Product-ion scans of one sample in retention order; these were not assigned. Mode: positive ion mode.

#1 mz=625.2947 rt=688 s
pic 331.9544 / 2, pic 393.9722 / 4, pic 413.9766 / 3, pic 415.9731 / 2, pic 455.9861 / 3, pic 475.9932 / 3, pic 477.9889 / 6, pic 531.2366 / 3, pic 540.0054 / 15, pic 541.0100 / 4, pic 549.2499 / 3, pic 558.0179 / 5, pic 559.2325 / 3, pic 591.2585 / 6, pic 622.0287 / 100, pic 623.0325 / 31, pic 623.2882 / 6

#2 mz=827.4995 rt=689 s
pic 184.0757 / 5, pic 231.1793 / 4, pic 292.1961 / 5, pic 305.9895 / 7, pic 331.1828 / 8, pic 507.2426 / 4, pic 519.2944 / 19, pic 520.3067 / 7, pic 549.2545 / 5, pic 549.2917 / 5, pic 566.5461 / 14, pic 567.5638 / 11, pic 825.4761 / 4, pic 827.4936 / 100

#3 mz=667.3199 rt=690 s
pic 117.9662 / 4, pic 155.0092 / 5, pic 175.1110 / 6, pic 225.1260 / 4, pic 488.2139 / 5, pic 536.2356 / 5, pic 547.2279 / 4, pic 575.1561 / 4, pic 575.1981 / 5, pic 575.2663 / 100, pic 576.2701 / 38, pic 577.2939 / 4, pic 589.2441 / 4, pic 622.0276 / 39, pic 623.0450 / 5, pic 635.2849 / 32, pic 636.2808 / 12, pic 637.2874 / 6

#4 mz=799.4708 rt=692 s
pic 115.9678 / 6, pic 121.1045 / 5, pic 184.0763 / 21, pic 250.1741 / 5, pic 303.1457 / 5, pic 313.2705 / 6, pic 503.2227 / 7, pic 519.2881 / 16, pic 521.2291 / 11, pic 542.8413 / 6, pic 781.4406 / 27, pic 782.4559 / 5, pic 799.4612 / 100

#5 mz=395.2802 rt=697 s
pic 116.9740 / 36, pic 131.0004 / 30, pic 157.0148 / 24, pic 158.9993 / 22, pic 169.0179 / 18, pic 170.9972 / 32, pic 173.0127 / 35, pic 174.9921 / 100, pic 177.0063 / 71, pic 181.0525 / 30, pic 185.0089 / 28, pic 187.0260 / 30, pic 189.0065 / 75, pic 191.0054 / 27, pic 199.0266 / 27, pic 203.0225 / 18, pic 213.0413 / 18, pic 395.2745 / 29

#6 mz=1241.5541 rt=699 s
pic 620.2679 / 2, pic 621.2685 / 100, pic 622.2728 / 38, pic 623.2785 / 11, pic 624.2711 / 2

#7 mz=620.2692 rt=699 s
pic 289.9438 / 7, pic 331.9560 / 11, pic 351.9608 / 10, pic 393.9711 / 19, pic 413.9777 / 12, pic 415.9726 / 12, pic 455.9870 / 20, pic 457.9843 / 6, pic 475.9937 / 19, pic 477.9908 / 35, pic 533.2548 / 12, pic 540.0065 / 100, pic 541.0075 / 10, pic 558.0178 / 32, pic 561.2497 / 39, pic 562.2523 / 17, pic 593.2755 / 17, pic 594.2781 / 6

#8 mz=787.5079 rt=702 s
pic 93.0697 / 6, pic 107.0878 / 9, pic 121.1005 / 6, pic 127.0360 / 5, pic 184.0758 / 100, pic 185.0813 / 16, pic 223.1349 / 7, pic 273.1900 / 18, pic 291.1967 / 9, pic 335.2583 / 22, pic 491.2623 / 6, pic 492.2672 / 5, pic 608.4479 / 5, pic 625.4575 / 9, pic 770.4712 / 7, pic 784.4727 / 18, pic 785.4653 / 7, pic 787.5024 / 20

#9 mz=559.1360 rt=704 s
pic 133.1031 / 2, pic 223.0606 / 3, pic 225.0610 / 8, pic 226.0658 / 3, pic 227.0417 / 3, pic 269.9851 / 2, pic 285.0130 / 3, pic 286.0106 / 3, pic 287.0070 / 4, pic 299.0620 / 5, pic 300.0638 / 4, pic 301.0551 / 5, pic 302.0666 / 3, pic 355.0695 / 3, pic 357.0732 / 6, pic 358.0647 / 2, pic 559.1310 / 100

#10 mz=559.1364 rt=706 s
pic 209.0364 / 2, pic 223.0657 / 5, pic 224.0610 / 3, pic 225.0455 / 7, pic 226.0486 / 2, pic 227.0411 / 6, pic 228.0445 / 2, pic 285.0081 / 1, pic 287.0020 / 4, pic 299.0599 / 3, pic 300.0607 / 4, pic 301.0620 / 7, pic 302.0602 / 4, pic 356.0725 / 4, pic 357.0672 / 5, pic 358.0684 / 3, pic 359.0685 / 2, pic 559.1304 / 100

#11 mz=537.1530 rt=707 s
pic 223.0643 / 47, pic 224.0640 / 13, pic 225.0444 / 76, pic 226.0463 / 16, pic 227.0428 / 10, pic 267.0018 / 19, pic 281.0523 / 14, pic 285.0114 / 100, pic 286.0120 / 26, pic 287.0099 / 12, pic 299.0623 / 77, pic 300.0625 / 18, pic 301.0631 / 11, pic 303.0245 / 23, pic 355.0707 / 91, pic 356.0670 / 30, pic 357.0688 / 18, pic 371.1003 / 14

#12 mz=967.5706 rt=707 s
pic 292.1985 / 3, pic 366.2599 / 4, pic 593.8694 / 3, pic 659.3630 / 5, pic 711.3217 / 11, pic 827.4860 / 14, pic 828.4858 / 9, pic 967.5600 / 100

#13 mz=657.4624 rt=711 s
pic 129.0708 / 5, pic 130.9991 / 6, pic 165.1290 / 5, pic 555.6084 / 5, pic 562.2547 / 10, pic 657.4538 / 100

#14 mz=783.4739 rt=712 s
pic 184.0759 / 79, pic 185.0791 / 5, pic 191.0041 / 3, pic 193.1251 / 3, pic 275.2032 / 2, pic 287.1568 / 3, pic 335.2561 / 4, pic 360.2935 / 2, pic 505.2314 / 6, pic 519.2934 / 21, pic 520.3057 / 7, pic 781.5175 / 3, pic 783.4654 / 100

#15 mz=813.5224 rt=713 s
pic 184.0747 / 100, pic 185.0786 / 11, pic 235.1339 / 3, pic 269.0638 / 3, pic 535.2896 / 6, pic 536.2841 / 3, pic 622.0406 / 3, pic 813.5148 / 30

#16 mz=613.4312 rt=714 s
pic 109.1062 / 6, pic 119.0908 / 6, pic 131.0893 / 10, pic 143.0871 / 6, pic 151.0761 / 10, pic 161.0954 / 7, pic 171.1159 / 6, pic 181.1269 / 9, pic 193.1218 / 6, pic 199.1534 / 5, pic 269.1966 / 5, pic 381.2387 / 5, pic 537.2476 / 9, pic 558.0081 / 6, pic 579.2555 / 6, pic 611.2663 / 8, pic 611.3095 / 7, pic 613.4280 / 100

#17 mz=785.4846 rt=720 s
pic 96.0866 / 2, pic 173.0480 / 3, pic 184.0743 / 75, pic 185.0776 / 8, pic 203.1462 / 3, pic 307.2283 / 2, pic 313.2856 / 2, pic 347.2221 / 3, pic 388.1579 / 2, pic 491.2587 / 24, pic 492.2697 / 8, pic 535.2824 / 11, pic 536.3150 / 3, pic 585.4359 / 3, pic 607.4344 / 2, pic 783.4641 / 6, pic 785.4824 / 100

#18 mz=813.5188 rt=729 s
pic 184.0752 / 29, pic 185.0775 / 2, pic 243.0850 / 1, pic 259.2083 / 1, pic 315.1171 / 1, pic 335.2623 / 2, pic 519.2903 / 20, pic 520.2980 / 6, pic 521.2953 / 1, pic 535.2877 / 8, pic 536.2916 / 3, pic 651.4561 / 1, pic 810.6072 / 1, pic 811.6068 / 1, pic 813.5121 / 100

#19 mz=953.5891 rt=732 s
pic 369.3540 / 5, pic 659.3669 / 6, pic 660.3776 / 4, pic 697.3409 / 8, pic 813.4994 / 6, pic 814.5117 / 3, pic 953.5799 / 100

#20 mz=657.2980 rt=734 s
pic 494.2640 / 25, pic 495.2387 / 19, pic 495.2617 / 19, pic 510.2583 / 29, pic 511.2699 / 32, pic 537.2502 / 56, pic 538.2547 / 41, pic 539.2662 / 22, pic 553.2801 / 35, pic 554.2870 / 19, pic 581.2752 / 50, pic 582.2829 / 28, pic 597.2690 / 72, pic 598.2730 / 48, pic 613.3032 / 100, pic 614.3071 / 36, pic 625.2691 / 64, pic 626.2657 / 20

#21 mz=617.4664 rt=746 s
pic 109.1009 / 11, pic 131.0886 / 11, pic 157.1042 / 10, pic 181.1254 / 18, pic 182.1341 / 9, pic 290.9337 / 9, pic 331.9557 / 11, pic 351.9628 / 10, pic 393.9699 / 29, pic 413.9772 / 18, pic 415.9675 / 21, pic 455.9920 / 18, pic 475.9974 / 19, pic 477.9937 / 47, pic 519.4077 / 15, pic 540.0068 / 100, pic 558.0225 / 36, pic 617.4609 / 92

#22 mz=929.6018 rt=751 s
pic 119.0842 / 6, pic 131.0910 / 6, pic 219.1741 / 96, pic 220.1821 / 16, pic 247.2034 / 8, pic 257.1859 / 7, pic 275.2008 / 56, pic 276.2048 / 12, pic 305.9827 / 7, pic 313.2743 / 58, pic 314.2768 / 24, pic 315.2858 / 7, pic 349.2381 / 42, pic 350.2464 / 12, pic 587.4655 / 100, pic 588.4670 / 37, pic 589.4636 / 6, pic 811.4911 / 5

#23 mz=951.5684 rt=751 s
pic 609.4555 / 5, pic 695.3347 / 6, pic 696.3101 / 3, pic 811.3936 / 4, pic 811.5104 / 11, pic 812.5120 / 8, pic 951.5651 / 100

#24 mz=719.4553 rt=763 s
pic 95.0884 / 7, pic 137.0572 / 13, pic 179.1100 / 8, pic 184.0752 / 27, pic 213.1662 / 9, pic 221.2264 / 7, pic 231.1765 / 15, pic 232.1830 / 6, pic 249.1866 / 21, pic 277.1473 / 10, pic 277.1818 / 100, pic 278.1852 / 7, pic 295.1874 / 9, pic 296.2068 / 6, pic 313.2739 / 9, pic 351.2126 / 9, pic 589.4423 / 36, pic 590.4502 / 14

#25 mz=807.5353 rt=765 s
pic 184.0744 / 100, pic 185.0765 / 2, pic 497.3084 / 3, pic 551.2706 / 2, pic 807.5250 / 23

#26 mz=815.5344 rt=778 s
pic 91.0441 / 5, pic 97.0305 / 7, pic 125.0007 / 7, pic 184.0746 / 100, pic 185.0738 / 19, pic 186.0800 / 7, pic 521.3079 / 11, pic 522.3040 / 6, pic 535.2845 / 13, pic 812.6055 / 5, pic 813.5212 / 5, pic 815.5303 / 85

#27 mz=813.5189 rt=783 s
pic 184.0749 / 100, pic 185.0802 / 7, pic 519.2883 / 8, pic 535.2895 / 5, pic 813.5101 / 33

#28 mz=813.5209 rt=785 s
pic 184.0751 / 85, pic 185.0803 / 5, pic 317.2142 / 2, pic 519.2936 / 11, pic 520.2899 / 3, pic 521.3121 / 3, pic 535.2883 / 16, pic 536.2874 / 4, pic 810.5908 / 2, pic 813.5125 / 100

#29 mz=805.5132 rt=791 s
pic 184.0762 / 41, pic 217.1162 / 7, pic 335.2624 / 10, pic 497.3127 / 16, pic 549.2618 / 20, pic 803.4932 / 6, pic 805.5081 / 100

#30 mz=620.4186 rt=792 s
pic 287.9482 / 4, pic 289.9440 / 5, pic 290.9282 / 4, pic 331.9544 / 12, pic 333.9522 / 4, pic 351.9611 / 8, pic 353.9586 / 4, pic 373.9652 / 5, pic 393.9720 / 21, pic 413.9771 / 14, pic 415.9734 / 14, pic 455.9875 / 19, pic 457.9824 / 7, pic 475.9942 / 23, pic 477.9897 / 45, pic 540.0056 / 100, pic 541.0081 / 10, pic 558.0173 / 35

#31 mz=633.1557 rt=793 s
pic 223.0654 / 3, pic 224.0664 / 3, pic 225.0460 / 4, pic 227.0396 / 3, pic 285.0094 / 4, pic 286.0125 / 3, pic 287.0079 / 3, pic 299.0639 / 4, pic 300.0686 / 2, pic 301.0613 / 5, pic 302.0606 / 3, pic 356.0723 / 5, pic 357.0669 / 7, pic 358.0697 / 4, pic 519.4091 / 3, pic 545.2573 / 3, pic 605.2767 / 3, pic 633.1498 / 100

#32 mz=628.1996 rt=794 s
pic 167.0570 / 10, pic 223.0658 / 73, pic 224.0658 / 15, pic 225.0450 / 31, pic 281.0526 / 11, pic 285.0110 / 47, pic 286.0104 / 11, pic 297.0823 / 9, pic 299.0639 / 58, pic 300.0625 / 15, pic 301.0608 / 8, pic 355.0709 / 100, pic 356.0710 / 32, pic 357.0697 / 16, pic 359.0289 / 26, pic 360.0319 / 9, pic 371.1015 / 15, pic 429.0891 / 8

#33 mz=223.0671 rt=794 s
pic 132.9588 / 14, pic 151.0245 / 5, pic 155.9719 / 13, pic 164.9523 / 8, pic 169.0375 / 15, pic 171.0146 / 7, pic 191.0017 / 57, pic 191.9970 / 16, pic 196.9781 / 10, pic 198.9586 / 7, pic 198.9852 / 6, pic 207.0344 / 37, pic 208.0369 / 13, pic 209.0125 / 100, pic 210.0120 / 22, pic 211.0082 / 16, pic 213.0061 / 6, pic 214.9901 / 13

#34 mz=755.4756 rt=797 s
pic 101.0253 / 3, pic 145.0692 / 3, pic 175.1481 / 3, pic 184.0747 / 90, pic 184.1259 / 3, pic 216.1923 / 3, pic 247.2078 / 3, pic 275.2003 / 3, pic 306.2794 / 5, pic 469.2776 / 3, pic 491.2592 / 22, pic 492.2664 / 3, pic 505.2770 / 17, pic 506.2753 / 4, pic 629.4351 / 6, pic 630.4235 / 3, pic 753.4513 / 4, pic 755.4681 / 100

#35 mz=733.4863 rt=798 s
pic 95.0851 / 5, pic 97.1023 / 5, pic 134.9821 / 7, pic 137.0630 / 6, pic 184.0753 / 100, pic 203.1804 / 5, pic 233.1881 / 6, pic 233.2269 / 4, pic 249.1785 / 4, pic 277.1826 / 38, pic 278.1847 / 8, pic 295.1689 / 5, pic 307.2305 / 6, pic 321.2453 / 6, pic 589.4451 / 18, pic 590.4383 / 8, pic 597.4999 / 11, pic 619.4686 / 14

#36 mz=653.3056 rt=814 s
pic 465.2295 / 20, pic 480.2548 / 12, pic 481.2498 / 9, pic 503.2353 / 7, pic 504.2502 / 6, pic 535.2650 / 23, pic 536.2703 / 14, pic 541.3836 / 12, pic 561.2442 / 7, pic 562.2534 / 8, pic 579.2062 / 7, pic 579.2568 / 100, pic 580.2595 / 25, pic 581.2722 / 12, pic 593.2840 / 6, pic 594.2820 / 22, pic 621.2702 / 17, pic 622.2770 / 8

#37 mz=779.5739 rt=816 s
pic 137.0629 / 6, pic 184.0734 / 100, pic 199.1546 / 6, pic 201.1653 / 5, pic 231.2136 / 5, pic 241.1940 / 6, pic 259.2051 / 15, pic 261.2238 / 8, pic 333.2444 / 11, pic 334.2490 / 7, pic 337.2686 / 8, pic 341.3123 / 15, pic 342.2766 / 6, pic 342.3112 / 6, pic 615.4992 / 38, pic 616.4952 / 9, pic 617.5156 / 9, pic 777.4665 / 5

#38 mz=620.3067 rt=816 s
pic 331.9532 / 7, pic 393.9710 / 17, pic 413.9776 / 10, pic 415.9734 / 10, pic 455.9866 / 14, pic 460.2246 / 7, pic 461.2331 / 8, pic 475.9938 / 17, pic 477.9899 / 29, pic 533.2548 / 7, pic 540.0062 / 76, pic 541.0117 / 7, pic 558.0164 / 25, pic 561.2856 / 100, pic 562.2900 / 36, pic 563.2905 / 7, pic 593.2774 / 13, pic 620.2978 / 6

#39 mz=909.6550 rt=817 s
pic 98.0280 / 4, pic 249.1257 / 4, pic 305.9808 / 5, pic 909.6505 / 100

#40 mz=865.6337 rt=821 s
pic 735.5632 / 100

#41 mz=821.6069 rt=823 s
pic 175.1389 / 4, pic 184.0759 / 15, pic 560.4988 / 4, pic 821.5993 / 100

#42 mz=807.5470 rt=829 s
pic 135.1154 / 3, pic 184.0747 / 100, pic 185.0759 / 6, pic 215.1797 / 2, pic 233.1925 / 2, pic 261.2233 / 3, pic 307.2276 / 14, pic 308.2357 / 2, pic 335.2589 / 10, pic 336.2640 / 3, pic 585.4516 / 2

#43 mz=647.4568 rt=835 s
pic 161.1345 / 4, pic 165.0562 / 3, pic 207.1449 / 3, pic 209.0973 / 3, pic 313.2693 / 5, pic 335.1844 / 60, pic 336.2010 / 7, pic 391.2116 / 29, pic 392.2230 / 3, pic 547.3919 / 3, pic 645.4878 / 13, pic 647.4483 / 100

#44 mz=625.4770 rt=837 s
pic 277.1804 / 2, pic 331.9542 / 4, pic 351.9641 / 2, pic 393.9734 / 5, pic 413.9758 / 3, pic 415.9730 / 3, pic 455.9885 / 5, pic 475.9960 / 4, pic 477.9911 / 7, pic 478.9876 / 3, pic 540.0063 / 19, pic 541.0081 / 7, pic 558.0188 / 6, pic 559.0198 / 3, pic 622.0286 / 100, pic 623.0316 / 52

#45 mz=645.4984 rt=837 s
pic 95.0909 / 5, pic 119.0848 / 3, pic 133.1042 / 6, pic 146.1046 / 3, pic 183.0514 / 3, pic 191.1443 / 3, pic 207.1342 / 3, pic 239.2363 / 3, pic 277.1789 / 4, pic 335.1831 / 15, pic 391.2096 / 5, pic 519.4077 / 10, pic 645.4909 / 100

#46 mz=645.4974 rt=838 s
pic 99.0783 / 3, pic 109.1024 / 4, pic 161.1365 / 3, pic 197.1333 / 3, pic 313.2794 / 3, pic 335.1782 / 4, pic 460.3680 / 3, pic 517.3986 / 4, pic 519.4016 / 5, pic 643.4617 / 5, pic 645.4900 / 100

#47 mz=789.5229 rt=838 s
pic 124.9982 / 3, pic 184.0409 / 5, pic 184.0744 / 100, pic 185.0805 / 9, pic 315.2013 / 4, pic 497.2991 / 4, pic 533.2692 / 4, pic 534.2684 / 3, pic 535.2687 / 3, pic 613.7476 / 2, pic 789.5151 / 43

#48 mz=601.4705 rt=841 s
pic 133.0982 / 4, pic 187.1519 / 3, pic 515.3578 / 4, pic 601.4617 / 100

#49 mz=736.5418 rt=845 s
pic 95.0520 / 1, pic 120.9698 / 1, pic 184.0391 / 1, pic 184.0741 / 13, pic 184.8894 / 1, pic 189.1648 / 1, pic 249.1848 / 1, pic 313.2757 / 1, pic 337.2773 / 1, pic 340.2689 / 1, pic 482.3111 / 2, pic 610.4552 / 1, pic 619.4356 / 1, pic 619.4733 / 1, pic 623.4307 / 1, pic 627.4674 / 4, pic 628.4668 / 1, pic 736.5316 / 100

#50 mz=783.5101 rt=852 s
pic 146.9814 / 4, pic 184.0744 / 100, pic 185.0804 / 8, pic 186.0755 / 3, pic 239.2441 / 3, pic 483.2944 / 2, pic 505.2769 / 5, pic 506.2814 / 3, pic 519.3013 / 6, pic 589.4889 / 3, pic 783.5012 / 21

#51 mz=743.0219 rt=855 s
pic 184.0742 / 44, pic 233.2244 / 10, pic 250.2552 / 12, pic 262.2543 / 100, pic 263.2566 / 31, pic 272.2579 / 11, pic 280.2696 / 13, pic 354.1902 / 10, pic 355.2029 / 14, pic 356.1938 / 13, pic 414.2145 / 24, pic 415.2139 / 11, pic 416.2121 / 17, pic 516.4763 / 17, pic 517.4817 / 10, pic 627.4661 / 11, pic 628.4670 / 14, pic 739.5306 / 16

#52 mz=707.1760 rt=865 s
pic 184.0746 / 6, pic 223.0670 / 6, pic 225.0485 / 4, pic 285.0094 / 6, pic 299.0676 / 5, pic 300.0619 / 6, pic 301.0611 / 3, pic 302.0651 / 3, pic 337.2744 / 3, pic 355.0683 / 7, pic 356.0690 / 7, pic 357.0696 / 11, pic 359.0253 / 4, pic 361.0291 / 7, pic 595.4726 / 4, pic 596.4690 / 3, pic 597.4851 / 9, pic 707.1699 / 100

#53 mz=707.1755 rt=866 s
pic 167.0555 / 3, pic 223.0631 / 5, pic 224.0658 / 3, pic 225.0478 / 4, pic 285.0097 / 4, pic 286.0114 / 3, pic 287.0123 / 3, pic 299.0618 / 5, pic 300.0621 / 3, pic 301.0583 / 4, pic 355.0703 / 7, pic 356.0703 / 4, pic 357.0680 / 9, pic 358.0709 / 4, pic 359.0279 / 3, pic 360.0299 / 3, pic 361.0242 / 5, pic 707.1697 / 100

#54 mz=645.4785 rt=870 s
pic 112.0788 / 16, pic 113.1364 / 16, pic 137.0602 / 47, pic 161.1381 / 20, pic 171.1132 / 23, pic 231.1814 / 12, pic 249.1891 / 36, pic 263.2340 / 11, pic 277.1327 / 13, pic 277.1783 / 100, pic 295.1915 / 11, pic 313.2770 / 17, pic 333.2076 / 75, pic 334.2134 / 14, pic 347.1857 / 12, pic 389.2305 / 63, pic 390.2397 / 18, pic 535.3337 / 12

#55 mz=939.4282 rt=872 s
pic 491.2574 / 7, pic 493.2745 / 3, pic 519.2782 / 3, pic 771.3994 / 3, pic 771.5034 / 100, pic 772.4136 / 3, pic 772.5038 / 47, pic 773.4998 / 11, pic 774.5078 / 6

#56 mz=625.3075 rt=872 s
pic 331.9543 / 2, pic 393.9722 / 4, pic 413.9750 / 2, pic 415.9734 / 3, pic 455.9897 / 3, pic 475.9928 / 4, pic 477.9882 / 6, pic 540.0065 / 15, pic 541.0081 / 4, pic 558.0167 / 5, pic 622.0288 / 100, pic 623.0316 / 30

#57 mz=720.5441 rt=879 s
pic 135.1190 / 2, pic 148.9982 / 2, pic 149.1274 / 1, pic 163.1500 / 1, pic 184.0723 / 3, pic 282.2902 / 1, pic 335.2640 / 2, pic 351.2053 / 1, pic 521.4333 / 1, pic 536.5056 / 3, pic 537.4941 / 3, pic 558.4829 / 1, pic 561.4562 / 1, pic 593.4546 / 2, pic 595.4703 / 3, pic 596.4711 / 3, pic 597.4802 / 2, pic 720.5362 / 100

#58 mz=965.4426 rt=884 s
pic 403.9547 / 3, pic 519.2955 / 12, pic 520.2976 / 3, pic 797.4178 / 4, pic 797.5174 / 100, pic 798.4289 / 5, pic 798.5268 / 30, pic 799.4473 / 3, pic 799.5262 / 16

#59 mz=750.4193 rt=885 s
pic 133.1055 / 5, pic 134.9824 / 7, pic 279.1989 / 5, pic 313.2756 / 12, pic 331.2254 / 6, pic 576.5029 / 6, pic 617.4453 / 8, pic 619.4601 / 5, pic 623.4330 / 5, pic 627.4355 / 5, pic 695.3432 / 5, pic 709.2632 / 8, pic 709.3781 / 100, pic 710.3007 / 6, pic 710.3821 / 37, pic 711.3795 / 37, pic 712.3786 / 10, pic 747.4570 / 5

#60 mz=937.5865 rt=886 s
pic 203.0619 / 4, pic 519.2972 / 3, pic 520.2945 / 3, pic 601.1854 / 2, pic 659.3370 / 8, pic 660.3781 / 3, pic 681.3187 / 3, pic 797.5261 / 16, pic 798.5382 / 11, pic 935.1697 / 4, pic 937.5892 / 100

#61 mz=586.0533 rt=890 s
pic 156.0939 / 3, pic 187.1474 / 3, pic 254.9330 / 2, pic 269.9411 / 3, pic 273.0150 / 2, pic 290.9279 / 4, pic 313.2615 / 3, pic 331.9535 / 2, pic 391.9835 / 3, pic 393.9742 / 9, pic 413.9777 / 11, pic 455.9874 / 13, pic 475.9897 / 17, pic 557.9217 / 3, pic 558.0145 / 100, pic 559.0209 / 9, pic 583.3694 / 2, pic 586.0505 / 27

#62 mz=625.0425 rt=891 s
pic 331.9547 / 3, pic 393.9703 / 3, pic 413.9760 / 2, pic 415.9726 / 2, pic 455.9888 / 3, pic 475.9941 / 4, pic 477.9898 / 6, pic 540.0062 / 16, pic 541.0099 / 4, pic 558.0176 / 5, pic 622.0292 / 100, pic 623.0326 / 35

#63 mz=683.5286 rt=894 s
pic 125.0203 / 3, pic 311.2657 / 3, pic 401.2666 / 100, pic 402.2702 / 25, pic 403.2772 / 4, pic 571.4749 / 3, pic 572.4952 / 2, pic 623.5025 / 2, pic 683.5213 / 74

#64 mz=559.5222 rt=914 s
pic 131.0794 / 4, pic 171.1161 / 3, pic 191.1084 / 3, pic 215.1822 / 13, pic 233.1923 / 4, pic 307.2267 / 5, pic 313.2772 / 13, pic 559.5167 / 100

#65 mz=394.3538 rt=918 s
pic 123.1143 / 34, pic 134.0979 / 80, pic 193.1227 / 33, pic 255.2107 / 33, pic 261.1563 / 46, pic 322.2548 / 100, pic 323.2546 / 80, pic 335.1859 / 39

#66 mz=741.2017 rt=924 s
pic 149.0456 / 13, pic 167.0568 / 62, pic 225.0446 / 32, pic 239.0944 / 38, pic 262.2524 / 18, pic 281.0521 / 19, pic 285.0096 / 12, pic 299.0636 / 100, pic 300.0618 / 37, pic 301.0605 / 16, pic 304.2637 / 14, pic 341.0160 / 11, pic 344.9771 / 22, pic 355.0717 / 25, pic 359.0283 / 72, pic 360.0311 / 21, pic 415.0363 / 24, pic 429.0872 / 13

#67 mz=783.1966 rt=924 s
pic 184.0743 / 100, pic 185.0779 / 5, pic 357.0657 / 3, pic 781.1856 / 31

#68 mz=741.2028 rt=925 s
pic 149.0458 / 15, pic 167.0567 / 41, pic 225.0426 / 25, pic 239.0958 / 39, pic 240.0984 / 7, pic 281.0496 / 15, pic 285.0103 / 12, pic 299.0619 / 100, pic 300.0616 / 22, pic 301.0604 / 12, pic 341.0165 / 9, pic 344.9773 / 18, pic 355.0696 / 15, pic 359.0275 / 48, pic 360.0305 / 14, pic 415.0361 / 20, pic 416.0365 / 8, pic 429.0920 / 7

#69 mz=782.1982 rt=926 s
pic 167.0560 / 3, pic 184.0745 / 100, pic 185.0779 / 6, pic 223.0659 / 5, pic 224.0635 / 3, pic 299.0630 / 7, pic 300.0625 / 5, pic 301.0610 / 4, pic 302.0617 / 3, pic 355.0734 / 7, pic 356.0717 / 6, pic 357.0688 / 9, pic 358.0667 / 6, pic 359.0240 / 4, pic 359.0673 / 3, pic 360.0295 / 4, pic 361.0210 / 4, pic 782.1895 / 51

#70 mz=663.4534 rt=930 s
pic 201.1325 / 5, pic 203.1762 / 7, pic 307.2222 / 5, pic 383.1407 / 12, pic 439.2047 / 40, pic 440.2092 / 12, pic 495.2638 / 100, pic 496.2658 / 26, pic 551.3275 / 53, pic 552.3295 / 25, pic 553.3392 / 10, pic 607.3353 / 9, pic 607.3835 / 17, pic 608.3917 / 26, pic 647.4364 / 5, pic 663.4453 / 13

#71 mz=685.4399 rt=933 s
pic 95.0841 / 3, pic 134.9784 / 2, pic 149.1042 / 2, pic 149.1241 / 3, pic 169.0283 / 4, pic 199.1483 / 3, pic 239.2307 / 2, pic 312.2650 / 4, pic 313.2543 / 3, pic 317.2431 / 2, pic 335.2520 / 4, pic 496.2833 / 2, pic 571.4705 / 10, pic 572.4776 / 5, pic 575.5075 / 3, pic 683.4924 / 2, pic 683.5339 / 7, pic 685.4319 / 100

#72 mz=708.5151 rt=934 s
pic 134.9836 / 14, pic 184.0754 / 10, pic 233.1744 / 9, pic 263.2384 / 8, pic 439.2099 / 18, pic 440.2191 / 12, pic 495.2645 / 88, pic 496.2636 / 17, pic 551.3276 / 100, pic 552.3289 / 30, pic 553.3348 / 13, pic 597.4883 / 26, pic 598.4930 / 15, pic 607.3909 / 78, pic 608.3909 / 28, pic 609.4009 / 9, pic 663.4528 / 44, pic 664.4523 / 27

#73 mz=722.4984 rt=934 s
pic 383.1391 / 3, pic 439.2016 / 15, pic 440.1999 / 6, pic 495.2665 / 100, pic 496.2673 / 35, pic 497.2731 / 5, pic 551.3275 / 96, pic 552.3340 / 38, pic 553.3376 / 8, pic 607.3896 / 72, pic 608.3951 / 36, pic 609.3908 / 3, pic 609.4333 / 4, pic 611.4749 / 3, pic 663.4512 / 42, pic 664.4589 / 18, pic 665.4578 / 5, pic 685.4362 / 13

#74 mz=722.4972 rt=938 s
pic 383.1429 / 3, pic 439.2026 / 20, pic 440.2055 / 6, pic 495.2647 / 100, pic 496.2673 / 34, pic 497.2734 / 6, pic 551.3277 / 89, pic 552.3294 / 31, pic 553.3343 / 4, pic 607.3901 / 63, pic 608.3935 / 29, pic 609.3983 / 5, pic 663.4528 / 39, pic 664.4562 / 15, pic 665.4631 / 3, pic 685.4332 / 31

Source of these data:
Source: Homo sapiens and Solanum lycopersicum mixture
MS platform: maXis
Run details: extract: 70/30 methanol/water, SPE Oasis HLB; serum percent: 25; material: mixture of human serum (NIST SRM 1950), human fecal extracts and tomato seedling extract
Data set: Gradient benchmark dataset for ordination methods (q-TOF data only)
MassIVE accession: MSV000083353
